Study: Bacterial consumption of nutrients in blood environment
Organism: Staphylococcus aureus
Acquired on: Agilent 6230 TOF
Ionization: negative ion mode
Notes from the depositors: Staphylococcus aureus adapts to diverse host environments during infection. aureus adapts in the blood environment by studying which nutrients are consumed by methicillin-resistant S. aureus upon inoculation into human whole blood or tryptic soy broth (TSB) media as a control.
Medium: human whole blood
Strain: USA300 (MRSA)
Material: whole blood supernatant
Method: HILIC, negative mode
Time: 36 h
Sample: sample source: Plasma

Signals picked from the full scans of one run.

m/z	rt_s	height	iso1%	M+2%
352.916	1317	1.1e4	-	-
217.019	1317	8.9e3	-	-
284.939	1318	1.3e4	-	-
257.935	1319	8.1e3	-	-
250.952	1319	6.7e3	-	-
528.826	1319	6.5e3	-	-
420.856	1320	9.7e3	-	-
360.901	1321	1.1e4	-	-
336.911	1321	8.8e3	-	-
379.910	1321	6.5e3	-	-
258.920	1322	1.2e4	-	-
644.837	1322	8.2e3	-	-
206.961	1322	8.1e3	-	-
148.950	1322	6.8e3	-	-
157.003	1322	6.8e3	-	-
265.951	1322	6.7e3	-	-
128.978	1323	1.4e4	-	-
444.882	1323	9.8e3	-	-
322.918	1323	8.4e3	-	-
448.863	1323	7.8e3	-	-
380.894	1323	7.4e3	-	-
536.862	1323	7.2e3	-	-
212.950	1324	1.5e4	-	-
265.947	1324	7.3e3	-	-
508.845	1324	6.5e3	-	-
564.819	1324	6.4e3	-	-
211.965	1325	1.2e4	-	-
454.867	1326	1.1e4	-	-
289.934	1326	1.0e4	-	-
257.930	1326	8.2e3	-	-
468.873	1326	7.9e3	-	-
275.002	1327	9.6e3	-	-
460.858	1327	7.7e3	-	-
360.898	1328	1.2e4	-	-
354.915	1328	1.1e4	-	-
498.836	1328	6.3e3	-	-
290.928	1329	1.1e4	-	-
266.966	1330	6.7e3	-	-
336.919	1331	9.8e3	-	-
552.864	1331	8.3e3	-	-
528.835	1331	6.6e3	-	-
211.952	1332	1.1e4	-	-
424.885	1333	1.0e4	-	-
498.850	1333	6.8e3	-	-
294.910	1334	1.7e4	-	-
90.142	1334	1.2e4	-	-
369.884	1334	9.4e3	-	-
268.902	1334	9.4e3	-	-
274.999	1335	8.8e3	-	-
157.003	1335	7.1e3	-	-
600.799	1336	6.4e3	-	-
482.839	1337	7.0e3	-	-
1038.000	1338	9.2e3	-	-
446.873	1338	9.0e3	-	-
548.842	1338	7.3e3	-	-
236.948	1340	8.9e3	-	-
354.915	1341	9.8e3	-	-
338.896	1341	9.7e3	-	-
289.930	1341	9.5e3	-	-
324.916	1341	6.7e3	-	-
582.840	1342	9.8e3	-	-
440.870	1343	1.0e4	-	-
446.869	1343	9.8e3	-	-
532.840	1344	1.0e4	-	-
444.883	1344	9.7e3	-	-
468.872	1344	7.6e3	-	-
612.831	1344	6.7e3	-	-
476.854	1344	6.5e3	-	-
212.954	1345	1.5e4	-	-
580.781	1345	6.9e3	-	-
111.872	1346	1.2e4	-	-
536.851	1346	6.9e3	-	-
175.966	1346	6.5e3	-	-
252.924	1347	9.4e3	-	-
590.800	1347	7.8e3	-	-
505.877	1348	8.2e3	-	-
322.918	1348	6.7e3	-	-
458.883	1348	6.6e3	-	-
379.903	1348	6.4e3	-	-
1021.662	1349	1.2e4	-	-
222.952	1349	8.9e3	-	-
283.935	1349	7.9e3	-	-
90.146	1350	1.2e4	-	-
354.921	1350	1.1e4	-	-
388.888	1350	9.5e3	-	-
582.846	1350	9.3e3	-	-
568.855	1350	9.2e3	-	-
498.836	1350	7.7e3	-	-
336.922	1351	9.6e3	-	-
612.837	1351	6.9e3	-	-
206.965	1352	7.5e3	-	-
246.941	1352	6.8e3	-	-
959.998	1352	6.3e3	-	-
1038.014	1353	8.1e3	-	-
413.909	1354	8.4e3	-	-
322.921	1354	7.8e3	-	-
379.906	1354	6.2e3	-	-
516.843	1355	6.3e3	-	-
552.861	1356	7.8e3	-	-
290.929	1357	1.2e4	-	-
354.916	1357	1.1e4	-	-
274.999	1357	9.6e3	-	-
592.797	1357	6.3e3	-	-
335.912	1358	1.3e4	-	-
524.817	1358	8.2e3	42	-
582.847	1359	1.0e4	-	-
466.871	1359	7.7e3	-	-
306.929	1359	7.2e3	-	-
452.867	1359	7.0e3	-	-
484.872	1360	9.5e3	-	-
460.859	1361	7.9e3	-	-
548.844	1361	7.5e3	-	-
420.856	1363	9.5e3	-	-
217.019	1363	8.7e3	-	-
528.838	1363	6.6e3	-	-
284.938	1365	1.4e4	-	-
236.944	1365	9.3e3	-	-
265.948	1365	7.4e3	-	-
413.906	1365	7.1e3	-	-
492.842	1365	6.6e3	-	-
498.838	1365	6.3e3	-	-
1021.645	1366	1.3e4	-	-
436.881	1366	1.0e4	-	-
552.860	1366	8.9e3	-	-
319.905	1366	6.6e3	-	-
128.978	1367	1.4e4	-	-
335.916	1368	1.3e4	-	-
211.965	1369	1.1e4	-	-
444.877	1369	9.9e3	-	-
274.942	1371	2.0e4	-	-
422.859	1371	9.6e3	-	-
536.853	1371	6.8e3	-	-
516.843	1371	6.5e3	-	-
336.913	1372	8.9e3	-	-
324.917	1373	6.5e3	-	-
534.859	1374	1.0e4	-	-
252.926	1374	1.0e4	-	-
265.949	1375	7.4e3	-	-
336.922	1376	1.0e4	-	-
380.897	1376	8.0e3	-	-
564.810	1376	6.4e3	-	-
268.903	1377	8.5e3	-	-
268.970	1377	7.1e3	-	-
429.898	1378	6.8e3	-	-
1021.645	1379	1.3e4	-	-
335.921	1379	1.3e4	-	-
284.937	1379	1.3e4	-	-
468.870	1379	7.5e3	-	-
175.965	1379	6.5e3	-	-
284.942	1380	1.2e4	-	-
1022.579	1380	8.7e3	-	-
454.866	1381	1.2e4	-	-
206.962	1381	8.1e3	-	-
580.789	1381	6.4e3	-	-
236.947	1382	1.1e4	-	-
340.912	1382	7.5e3	-	-
443.896	1382	6.8e3	-	-
231.954	1382	6.3e3	-	-
532.839	1384	9.2e3	-	-
336.917	1384	8.9e3	-	-
290.929	1385	1.2e4	-	-
252.924	1385	8.4e3	-	-
257.935	1386	8.8e3	-	-
380.893	1386	7.2e3	-	-
551.869	1386	6.8e3	-	-
548.843	1387	7.9e3	-	-
152.986	1387	6.5e3	-	-
424.891	1388	8.9e3	-	-
266.968	1388	7.0e3	-	-
420.853	1389	1.0e4	-	-
398.905	1389	9.4e3	-	-
157.004	1389	7.2e3	-	-
294.910	1390	1.7e4	-	-
211.952	1390	1.3e4	-	-
344.916	1390	7.4e3	-	-
268.974	1390	6.8e3	-	-
90.148	1391	1.3e4	-	-
551.862	1391	7.0e3	-	-
369.882	1392	8.0e3	-	-
448.863	1392	7.5e3	-	-
476.857	1392	6.4e3	-	-
444.884	1393	9.1e3	-	-
409.894	1393	6.4e3	-	-
528.833	1394	7.0e3	-	-
354.917	1395	1.1e4	-	-
422.857	1396	1.0e4	-	-
484.873	1396	8.2e3	-	-
612.831	1396	6.7e3	-	-
258.922	1397	1.1e4	-	-
111.886	1397	1.1e4	-	-
236.949	1397	9.0e3	-	-
336.913	1397	8.3e3	-	-
206.965	1397	7.5e3	-	-
335.923	1398	1.4e4	-	-
582.846	1398	1.1e4	-	-
289.935	1398	1.1e4	-	-
498.847	1399	7.2e3	-	-
548.834	1400	7.1e3	56	-
514.837	1401	6.3e3	-	-
206.961	1402	7.2e3	-	-
